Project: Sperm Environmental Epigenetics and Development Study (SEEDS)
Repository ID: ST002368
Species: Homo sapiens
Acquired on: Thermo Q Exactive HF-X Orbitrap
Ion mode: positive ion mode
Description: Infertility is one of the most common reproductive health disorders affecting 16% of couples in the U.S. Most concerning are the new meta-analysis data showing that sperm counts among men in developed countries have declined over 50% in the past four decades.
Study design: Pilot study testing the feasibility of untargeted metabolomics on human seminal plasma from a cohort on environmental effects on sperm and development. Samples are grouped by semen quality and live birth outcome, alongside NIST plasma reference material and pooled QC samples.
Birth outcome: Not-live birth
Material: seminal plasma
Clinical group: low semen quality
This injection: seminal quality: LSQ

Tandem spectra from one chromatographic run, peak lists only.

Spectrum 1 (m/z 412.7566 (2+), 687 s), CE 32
strong (>30%): 70.0654 81.0700 110.0716 114.1032 299.2026 301.1430 363.2463 376.7419 385.2439 385.7384 386.2482 394.2583 394.7477 395.2569 403.2598 403.7576 404.2641
medium (5-30%): 67.0544 91.0548 95.0861 99.0810 112.0872 156.0773 175.1204 297.1876 301.2175 302.8102 317.2234 319.2297 327.2103 354.2459 362.7418 367.7252 372.2565 377.2420 410.2820

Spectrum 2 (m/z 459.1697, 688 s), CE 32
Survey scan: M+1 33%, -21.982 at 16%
strong (>30%): 397.1699 414.2979 441.1577 459.1639
medium (5-30%): 56.9653 81.0701 343.2301 379.1606 395.1506 415.1768 415.3015 423.1451 449.2949 449.7879 450.2834
weak (<5%): 51.0166 84.0807 137.0467 165.0232 171.0331 183.0343 185.0493 273.0817 285.0841 315.0954 344.2304 355.1188 381.1038 396.2826 399.1140 405.1306 413.1591 417.2893 440.2900 440.7890 445.1824

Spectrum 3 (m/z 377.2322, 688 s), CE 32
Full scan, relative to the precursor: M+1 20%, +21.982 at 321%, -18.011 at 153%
strong (>30%): 377.2281
medium (5-30%): 91.0544 95.0854 133.1027 183.1026 341.2091 359.2204
weak (<5%): 93.0700 105.0695 131.0862 137.0598 171.1158 243.1407 323.1999 349.4081

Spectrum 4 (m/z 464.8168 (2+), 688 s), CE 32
strong (>30%): 81.0703 84.0809 86.0964 222.1511 418.2938 446.2878 447.2982 455.2896 455.7925 456.2971
medium (5-30%): 69.0697 84.0443 99.0803 130.0505 130.0866 132.1031 208.1334 248.1641 348.2201 400.2794 419.2993 420.3048 421.1995 423.2842 424.2928 428.2744 432.2800 433.2979 433.8011 437.2849 437.7838 438.2941 442.3040 442.8142 446.7991 447.1745

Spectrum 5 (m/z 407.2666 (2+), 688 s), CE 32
strong (>30%): 81.0698 84.0809 99.0804 339.2400 348.2458 357.2486 371.2458 380.2509 389.2551
medium (5-30%): 67.0544 69.0697 79.0546 83.0848 93.0691 95.0860 265.0750 279.0883 302.8196 321.1047 330.2237 339.7371 348.7458 349.2539 357.7498 362.2425 363.2315 366.2558 371.7472 375.1944 380.7499 389.1410 389.7587 393.1985 398.2659 661.4294 679.4406

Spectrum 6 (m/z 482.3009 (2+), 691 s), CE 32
strong (>30%): 473.2951 482.2980
medium (5-30%): 81.0695 84.0809 107.0490 119.0496 123.0441 147.0434 165.0549 450.2934 459.7983 463.7849 464.2888 464.7821 467.9098 472.7928 473.7947
weak (<5%): 69.0697 86.0967 95.0855 99.0800 121.0653 136.0772 303.8033 334.2344 418.2777 419.8566 432.2782 441.2835 441.7882 448.3055 450.7950 454.7821 455.2788 459.2970 498.2809

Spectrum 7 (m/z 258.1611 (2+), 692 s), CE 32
strong (>30%): 81.0699 85.0287 145.9661 169.6208 200.0148 201.9398 211.9630 212.9454 227.4505 236.4562 243.9367 244.0514 295.0379
medium (5-30%): 58.2221 63.5270 84.9595 127.9550 218.8654 219.9382 227.9520 411.5158

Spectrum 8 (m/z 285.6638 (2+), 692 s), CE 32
strong (>30%): 84.9595 130.0865 162.1126 234.1490 285.6646 289.1231
medium (5-30%): 55.0545 55.9347 60.0809 69.0702 76.0390 81.0699 83.0859 85.0281 95.0853 98.0597 99.0429 116.0173 123.0433 123.1173 144.1016 145.0647 196.5757 231.1337 238.8744 239.1006 240.1378 254.0701 256.8806 257.1052 257.8784 271.8869 272.0801 302.7851 392.1422 405.1693

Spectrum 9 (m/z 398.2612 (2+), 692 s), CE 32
strong (>30%): 81.0699 84.0808 86.0968 339.2266 348.2419 357.2494 362.2441 371.2454 380.2533 380.7507 389.2580
medium (5-30%): 67.0540 69.0701 79.0543 83.0860 91.0552 93.0704 95.0857 99.0812 109.0657 130.0866 147.1133 299.1985 302.8004 330.2115 339.7323 340.2426 348.7435 349.2509 353.2316 357.7497 358.2436 362.7443 366.2553 371.7473 389.7558

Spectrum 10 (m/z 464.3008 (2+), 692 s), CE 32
strong (>30%): 464.3023
medium (5-30%): 81.0701 84.0809 86.0965 418.2979 441.8149 445.7995 446.2912 446.7979 454.7959 455.2929 455.7925
weak (<5%): 67.0545 69.0702 84.0447 99.0806 130.0501 130.0873 222.1494 248.1658 288.1969 348.2188 400.2863 423.2883 423.7975 428.2794 432.2844 432.8073 433.3040 436.7820 437.2784 437.7816 442.3156 442.8168 448.3167 797.5276

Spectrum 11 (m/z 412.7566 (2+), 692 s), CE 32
strong (>30%): 70.0651 81.0701 114.1026 301.1423 353.2128 363.2489 376.7397 385.2498 385.7414 386.2459 394.2553 394.7500 395.2534 403.2585 403.7557 404.2625 412.7625
medium (5-30%): 67.0545 72.0809 79.0542 83.0853 93.0700 95.0855 109.0650 110.0719 112.0876 175.1192 321.1828 322.2182 344.2122 353.7244 354.2454 354.7509 362.7417 376.2459 377.2409

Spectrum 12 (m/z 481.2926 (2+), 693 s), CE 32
strong (>30%): 472.2887 481.2892
medium (5-30%): 81.0703 84.0806 86.0967 107.0491 119.0493 123.0441 130.0867 147.0451 165.0551 419.8553 449.3029 454.2786 458.8041 462.7868 463.2859 463.7864 467.9123 471.7928 472.7966
weak (<5%): 69.0698 110.0721 120.0813 121.0652 130.0499 136.0755 430.7731 440.2711 446.5485 448.7767 450.2926 453.7630 453.8913 454.7787 498.2875

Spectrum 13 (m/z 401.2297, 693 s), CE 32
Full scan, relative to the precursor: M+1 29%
strong (>30%): 401.2300
weak (<5%): 383.2204

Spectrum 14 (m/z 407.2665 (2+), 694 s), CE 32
strong (>30%): 81.0701 84.0811 185.0120 357.2469 371.2421 380.2513 389.1434 389.2588
medium (5-30%): 61.5420 62.4527 69.0703 95.0856 99.0805 131.9795 139.2839 146.6330 197.0878 203.0225 211.0259 263.0543 285.3222 293.0651 330.2157 331.7582 339.2297 339.7317 348.2398 348.7482 362.2424 366.2557 371.1374 380.7525 389.7501 397.7638 398.2584 770.0590

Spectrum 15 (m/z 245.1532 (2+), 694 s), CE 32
strong (>30%): 85.0283 86.9900 105.0004 183.9120 199.9438 213.9590 217.9549 218.8652 245.1565 312.2196 368.2805
medium (5-30%): 57.0704 58.9954 60.0811 71.0855 84.9599 113.0348 120.0815 147.0811 161.1331 162.1124 185.9290 201.0233 201.9223 202.8731 203.1449 203.8834 203.9374 212.9451 213.0402 217.1593 220.8856 231.0433 231.9693 284.1833 298.2033

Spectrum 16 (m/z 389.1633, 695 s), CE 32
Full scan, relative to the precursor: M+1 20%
strong (>30%): 357.2018 371.1519
medium (5-30%): 56.9646 84.0796 165.0206 181.0137 183.0338 185.0079 197.0461 199.0256 211.0226 221.0446 239.0590 245.0798 263.0940 265.0724 283.0803 301.1508 319.1261 353.1409 375.1700
weak (<5%): 71.9506 81.0699 99.0788 167.0330 185.0440 193.0142 222.0553 240.0636 247.0610 279.0876 327.1605 345.1680 348.2367 371.2488 380.2498

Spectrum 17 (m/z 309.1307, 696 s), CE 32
strong (>30%): 309.1303
weak (<5%): 72.9372 131.0852 190.8723 208.8842 218.8681 224.8778 236.8795 262.8934 291.1954

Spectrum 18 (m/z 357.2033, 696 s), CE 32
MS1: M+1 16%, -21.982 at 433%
strong (>30%): 357.2054
weak (<5%): 69.0701 86.0958 135.8840 263.2586 339.2095

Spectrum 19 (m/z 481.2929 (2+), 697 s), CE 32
strong (>30%): 123.0441 165.0544 463.2826 472.2870 472.7901
medium (5-30%): 81.0701 84.0809 86.0961 91.0539 95.0487 107.0492 109.0644 119.0493 121.0645 147.0444 164.0461 248.1637 334.2466 348.2208 402.2955 428.2789 431.2723 435.2788 440.2820 446.2936 449.2928 449.7825 454.2740 458.2902 458.7990 462.7811 463.7846 464.2998 471.7804 498.2902
weak (<5%): 85.0646

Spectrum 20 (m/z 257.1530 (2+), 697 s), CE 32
strong (>30%): 81.0699 85.0285 88.0394 147.5888 154.5968 161.6045 162.1124 168.6126
medium (5-30%): 55.0546 60.0810 67.0544 69.0700 83.0858 93.0698 95.0856 105.0701 107.0491 107.0856 109.1013 119.0853 121.0644 133.0653 133.1006 135.0804 144.1019 175.6198 242.9302 257.1550 270.1720 282.1698 284.1845 296.1852 310.1950 324.2147 392.2790 426.2664

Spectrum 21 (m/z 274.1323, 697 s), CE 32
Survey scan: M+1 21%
strong (>30%): 84.9598 242.1068 260.1168
medium (5-30%): 182.9419 183.9115 221.8855 227.9753
weak (<5%): 102.9717 185.1538 201.9242 202.8698 203.8736 219.8677 220.8766 245.9907 256.1779

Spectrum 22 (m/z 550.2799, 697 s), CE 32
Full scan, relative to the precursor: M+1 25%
strong (>30%): 550.2836
medium (5-30%): 110.0720 156.0774 474.3201
weak (<5%): 84.0443 84.0811 107.0513 108.0343 119.0498 225.9847 432.3080 532.2879

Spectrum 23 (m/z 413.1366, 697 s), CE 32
strong (>30%): 142.9386
medium (5-30%): 301.1399
weak (<5%): 70.0656 81.0702 114.1038 303.1690 321.1788 395.2253 403.7607 404.2708

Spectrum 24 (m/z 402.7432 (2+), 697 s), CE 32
strong (>30%): 81.0702 99.0800 321.1843 339.1917 349.1799 367.1974 371.1606 385.2046 389.1606
medium (5-30%): 67.0536 69.0697 70.0651 72.9379 83.0858 84.0808 93.0699 95.0849 110.0722 171.1203 223.1018 225.1273 269.1165 283.1314 300.5028 331.1739 344.3943 357.2078 375.7289 384.2299 393.7495

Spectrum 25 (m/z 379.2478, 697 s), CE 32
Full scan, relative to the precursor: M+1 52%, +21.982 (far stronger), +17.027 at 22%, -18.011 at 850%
strong (>30%): 81.0700 179.1074 325.2156 343.2256 361.2387
medium (5-30%): 84.0805

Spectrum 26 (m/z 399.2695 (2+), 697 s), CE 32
strong (>30%): 81.0702 84.0806 95.0851 331.2354 340.2459 340.7478 349.2491 349.7520 358.2542 358.7563 359.2624 372.2527 381.2553
medium (5-30%): 67.0545 83.0855 99.0809 99.7955 99.8103 299.2034 331.7408 350.2538 363.2463 363.7494 367.2628 372.7615 381.1777 381.7604 386.0574 390.2682

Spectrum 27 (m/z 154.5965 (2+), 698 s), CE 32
strong (>30%): 90.9034 113.0190 122.9295 141.0137
medium (5-30%): 60.0809 85.0286 89.9064 95.0083 99.0032 106.9436 108.9592 119.0860 121.9321 123.0034 127.0347 140.9404 144.1021 147.0799 162.1124 165.0912
weak (<5%): 80.9929 90.9485 91.0544 98.9842 105.0699 107.9711 108.9133 109.1011 122.9744 123.0805 139.9430 154.5970

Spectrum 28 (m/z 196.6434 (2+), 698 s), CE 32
strong (>30%): 105.9349 131.9499 149.9612
medium (5-30%): 55.9345 71.9296 72.9373 73.9451 85.0286 89.9399 104.9636 117.9344 118.9436 119.9501 123.9459 132.9579 150.9656 163.9763 167.9706
weak (<5%): 88.9682 90.9480 95.0860 99.9360 102.9482 107.9511 130.9442 133.9663 135.9453 136.9548 144.1017 147.5890 149.9331 149.9892 154.5970 161.6042 162.1123 168.6132

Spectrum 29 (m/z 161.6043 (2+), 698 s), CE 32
strong (>30%): 84.9597 96.9378 103.9394 115.0158 129.0304 146.9739
medium (5-30%): 53.9392 56.9651 60.0811 69.9338 70.9417 83.9300 84.9371 85.0283 91.0543 97.9378 100.1121 101.9399 102.9477 102.9697 103.0389 105.0699 114.9482 119.0491 119.0856 121.9500 127.0351 128.9632 130.9421 132.9581 133.0170 133.1011 144.1020 147.0153 147.9671 179.1070

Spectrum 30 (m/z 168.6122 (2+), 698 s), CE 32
strong (>30%): 106.9436 108.9593
medium (5-30%): 60.9385 75.9356 76.9330 77.9409 85.0285 90.9487 91.9667 93.9357 94.9433 102.9475 118.9562 122.9384 133.1007 134.9382 135.9577 136.9539 154.9643 162.1129
weak (<5%): 71.9292 72.9374 95.9513 104.9485 104.9634 105.0698 105.9504 107.9509 119.9499 124.9547 133.0647 140.9492 144.1016 147.5890 153.9676 168.6112

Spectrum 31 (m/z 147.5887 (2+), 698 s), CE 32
strong (>30%): 105.0701 133.0650 162.1124
medium (5-30%): 58.0653 60.0812 70.9422 72.9372 84.0806 85.0287 91.0548 102.0915 103.0396 106.0741 109.0654 119.0855 130.0864 132.9584 144.1023 151.0754
weak (<5%): 59.0732 62.0009 79.0546 83.7167 86.0971 130.0504 135.0810 256.4125

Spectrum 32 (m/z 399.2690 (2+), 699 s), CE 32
strong (>30%): 81.0698 84.0808 99.0805 340.2450 349.2482 358.2574
medium (5-30%): 67.0543 79.0538 93.0692 95.0854 121.1017 171.1190 281.1924 299.2028 326.2489 331.2364 339.7372 340.7459 348.7479 349.7508 357.7502 358.7592 363.2399 363.7483 365.4851 367.1091 367.2598 371.7437 372.2507 372.7516 380.7439 381.1885 381.2663 389.7574 390.2576 681.4492

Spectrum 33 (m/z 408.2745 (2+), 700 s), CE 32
strong (>30%): 81.0700 84.0812 99.0805 340.2436 349.2543 358.2574 372.2551 390.2583 394.1040 399.2719
medium (5-30%): 58.7264 67.1414 69.0702 79.0546 93.0703 95.0854 331.2395 339.7390 340.7464 349.7503 357.7554 358.7567 363.2452 366.7552 367.2561 367.7622 372.7544 380.7485 381.2549 389.7623 390.1438 398.7630

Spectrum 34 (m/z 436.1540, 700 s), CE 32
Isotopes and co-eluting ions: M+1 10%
strong (>30%): 69.0699 81.0702 84.0807 95.0866 107.0501 114.1029 125.0967 131.0863 288.0463 302.8059 360.1002 404.1313 404.2747 417.2756 417.7124 418.2373 426.2853 427.2770
medium (5-30%): 72.0816

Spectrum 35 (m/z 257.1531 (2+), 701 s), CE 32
strong (>30%): 85.0285 147.5897 154.5967 162.1118 168.6129 224.9190 242.9280
medium (5-30%): 55.0545 69.0704 81.0698 84.9599 87.1519 88.0395 91.0538 93.0702 95.0858 105.0710 107.0494 109.1016 129.0697 131.2031 144.1021 161.6058 172.6281 217.7053 227.4520 426.2697

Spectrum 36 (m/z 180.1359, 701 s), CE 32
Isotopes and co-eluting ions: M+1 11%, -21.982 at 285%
strong (>30%): 84.9598
medium (5-30%): 88.9524 100.9528 102.9694 116.9861 134.9967 145.9665
weak (<5%): 69.9343 70.9420 87.9446 103.9397 117.9550 120.9795 127.9565 149.0236 163.0398 163.9781

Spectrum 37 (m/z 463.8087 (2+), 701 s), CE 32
strong (>30%): 84.0808 130.0865 446.2953 454.7997 455.2943 463.8050
medium (5-30%): 67.0544 69.0702 81.0703 84.0448 85.0649 86.0971 99.0816 130.0510 147.1147 148.0047 222.1490 339.1914 396.2618 400.2927 402.2789 418.2969 423.2880 428.2890 432.2924 436.2895 441.2982 441.8141 445.2937 445.7980 448.2927 454.2935 762.4940 779.5250 780.5447 797.5463

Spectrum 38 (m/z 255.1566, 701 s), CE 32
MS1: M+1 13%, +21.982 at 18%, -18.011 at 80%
strong (>30%): 84.9600 139.0722 196.9198 213.0111 223.1312 225.0428 227.0239 240.9385 241.0383
medium (5-30%): 72.9110 80.9475 129.0713 143.0863 171.1158 194.9999 203.9383 208.9793 211.0271 212.9452 222.9938 223.0636 237.1493 241.9507

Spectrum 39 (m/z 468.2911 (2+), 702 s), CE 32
strong (>30%): 446.2978 468.2975
medium (5-30%): 81.0698 84.0805 86.0960 110.0711 132.1019 137.0459 219.1378 415.2953 424.3017 424.8029 428.2889 436.2806 436.7824 437.2879 437.7955 445.2945 445.7918 446.7985 449.7729 450.2956 458.7806 459.2782 459.7832
weak (<5%): 69.0693 95.0602 123.0449 147.0446 301.2186 308.9376 404.3248 415.8069 419.2811 427.7810 464.3036

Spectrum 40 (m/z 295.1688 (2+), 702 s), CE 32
strong (>30%): 85.0287 250.8931 295.1719
medium (5-30%): 54.9379 60.0815 84.9598 95.0855 105.0704 117.0696 119.0856 131.0864 144.1021 145.1019 157.1015 159.1209 172.8624 173.1330 174.9013 180.8903 190.8747 195.8772 201.8629 208.8835 218.8681 225.8878 226.8963 234.6606 236.8777 237.1213 248.9042 254.8886 263.1694 268.9039 280.9201 281.9144 349.7226
